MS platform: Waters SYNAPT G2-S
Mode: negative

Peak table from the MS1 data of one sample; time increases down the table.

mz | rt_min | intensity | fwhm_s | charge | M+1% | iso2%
172.959 | 9.67 | 2.5e2 | 53 | - | - | -
720.696 | 9.67 | 2.4e2 | 35 | - | - | -
664.827 | 9.67 | 2.3e2 | 28 | - | - | -
159.894 | 9.67 | 2.0e2 | 32 | - | - | -
820.793 | 9.67 | 1.8e2 | 32 | - | - | -
838.701 | 9.67 | 1.8e2 | 40 | - | - | -
754.724 | 9.67 | 1.7e2 | 56 | - | - | -
358.845 | 9.73 | 8.3e2 | 76 | - | - | -
740.844 | 9.73 | 7.3e2 | 57 | - | - | -
478.846 | 9.73 | 6.8e2 | 73 | - | - | -
562.806 | 9.73 | 6.0e2 | 61 | - | - | -
578.780 | 9.73 | 5.4e2 | 48 | - | - | -
656.881 | 9.73 | 5.0e2 | 48 | - | - | -
264.855 | 9.73 | 4.5e2 | 45 | - | - | -
510.791 | 9.73 | 3.9e2 | 70 | - | - | -
239.835 | 9.73 | 3.4e2 | 60 | - | - | -
520.743 | 9.73 | 2.7e2 | 21 | - | - | -
196.023 | 9.73 | 2.4e2 | 24 | - | - | -
138.911 | 9.73 | 2.2e2 | 88 | - | - | -
376.905 | 9.73 | 2.2e2 | 37 | - | - | -
792.851 | 9.73 | 1.7e2 | 45 | - | - | -
374.814 | 9.81 | 5.6e2 | 33 | - | - | -
808.828 | 9.81 | 4.6e2 | 53 | - | - | -
662.740 | 9.81 | 4.5e2 | 52 | - | - | -
746.703 | 9.81 | 3.9e2 | 53 | - | - | -
544.828 | 9.81 | 3.6e2 | 53 | - | - | -
762.670 | 9.81 | 3.5e2 | 20 | - | - | -
646.854 | 9.81 | 3.0e2 | 45 | - | - | -
231.931 | 9.81 | 2.4e2 | 52 | - | - | -
181.991 | 9.81 | 2.4e2 | 101 | - | - | -
704.726 | 9.81 | 2.2e2 | 33 | - | - | -
756.733 | 9.81 | 2.1e2 | 65 | - | - | -
306.822 | 9.86 | 9.2e2 | 57 | - | - | -
222.840 | 9.86 | 8.1e2 | 53 | - | - | -
426.832 | 9.86 | 7.8e2 | 57 | - | - | -
714.756 | 9.86 | 7.5e2 | 48 | - | - | -
788.761 | 9.86 | 6.6e2 | 36 | - | - | -
433.187 | 9.86 | 5.7e2 | 68 | - | - | -
594.837 | 9.86 | 5.3e2 | 37 | - | - | -
830.741 | 9.86 | 4.4e2 | 37 | - | - | -
469.899 | 9.86 | 4.3e2 | 56 | - | - | -
730.726 | 9.86 | 4.0e2 | 73 | - | - | -
223.841 | 9.86 | 3.6e2 | 37 | - | - | -
621.841 | 9.86 | 3.6e2 | 28 | - | - | -
678.716 | 9.86 | 2.8e2 | 28 | - | - | -
238.814 | 9.86 | 2.8e2 | 60 | - | - | -
636.737 | 9.86 | 2.6e2 | 33 | - | - | -
526.759 | 9.86 | 2.4e2 | 57 | - | - | -
312.835 | 9.94 | 7.6e2 | 68 | - | - | -
290.858 | 9.94 | 6.0e2 | 57 | - | - | -
814.770 | 9.94 | 5.5e2 | 40 | - | - | -
584.795 | 9.94 | 4.9e2 | 45 | - | - | -
646.766 | 9.94 | 4.9e2 | 73 | - | - | -
720.783 | 9.94 | 4.4e2 | 25 | - | - | -
181.977 | 9.94 | 2.6e2 | 96 | - | - | -
207.898 | 9.94 | 2.4e2 | 37 | - | - | -
726.722 | 9.94 | 2.2e2 | 33 | - | - | -
432.192 | 10.00 | 5.9e2 | 57 | - | - | -
516.808 | 10.00 | 2.4e2 | 32 | - | - | -
284.841 | 10.00 | 2.2e2 | 52 | - | - | -
233.972 | 10.00 | 1.7e2 | 28 | - | - | -
338.864 | 10.00 | 1.4e2 | 15 | - | - | -
101.934 | 10.06 | 1.1e3 | 121 | - | - | -
280.898 | 10.06 | 5.5e2 | 89 | - | - | -
500.846 | 10.06 | 5.5e2 | 20 | - | - | -
830.666 | 10.06 | 4.1e2 | 44 | - | - | -
510.881 | 10.06 | 4.0e2 | 57 | - | - | -
401.911 | 10.06 | 3.0e2 | 61 | - | - | -
453.925 | 10.06 | 2.9e2 | 100 | - | - | -
674.856 | 10.06 | 2.8e2 | 48 | - | - | -
458.773 | 10.06 | 2.3e2 | 32 | - | - | -
826.800 | 10.06 | 1.8e2 | 56 | - | - | -
381.173 | 10.14 | 1.2e3 | 16 | - | - | -
442.806 | 10.14 | 3.9e2 | 63 | - | - | -
102.932 | 10.14 | 3.9e2 | 93 | - | - | -
244.976 | 10.14 | 3.0e2 | 56 | - | - | -
337.202 | 10.14 | 2.7e2 | 25 | - | - | -
307.824 | 10.14 | 2.4e2 | 40 | - | - | -
322.797 | 10.14 | 1.6e2 | 48 | - | - | -
798.712 | 10.20 | 6.0e2 | 88 | - | - | -
201.859 | 10.20 | 4.9e2 | 84 | - | - | -
432.861 | 10.20 | 3.2e2 | 36 | - | - | -
294.182 | 10.20 | 2.9e2 | 69 | - | - | -
594.749 | 10.20 | 2.5e2 | 91 | - | - | -
228.885 | 10.20 | 1.8e2 | 23 | - | - | -
145.924 | 10.28 | 9.1e2 | 96 | - | - | -
128.929 | 10.28 | 7.4e2 | 160 | - | - | -
240.929 | 10.28 | 5.2e2 | 65 | - | - | -
308.915 | 10.28 | 4.7e2 | 25 | - | - | -
165.041 | 10.28 | 3.2e2 | 113 | - | - | -
662.835 | 10.28 | 2.1e2 | 20 | - | - | -
264.963 | 10.28 | 2.0e2 | 36 | - | - | -
474.839 | 10.33 | 4.5e2 | 132 | - | - | -
185.008 | 10.33 | 2.9e2 | 21 | - | - | -
469.108 | 10.33 | 2.7e2 | 25 | - | - | -
664.833 | 10.33 | 1.6e2 | 40 | - | - | -
333.937 | 10.33 | 1.4e2 | 44 | - | - | -
212.911 | 10.41 | 7.7e2 | 108 | - | - | -
369.174 | 10.41 | 6.6e2 | 15 | - | - | -
328.810 | 10.41 | 3.5e2 | 61 | - | - | -
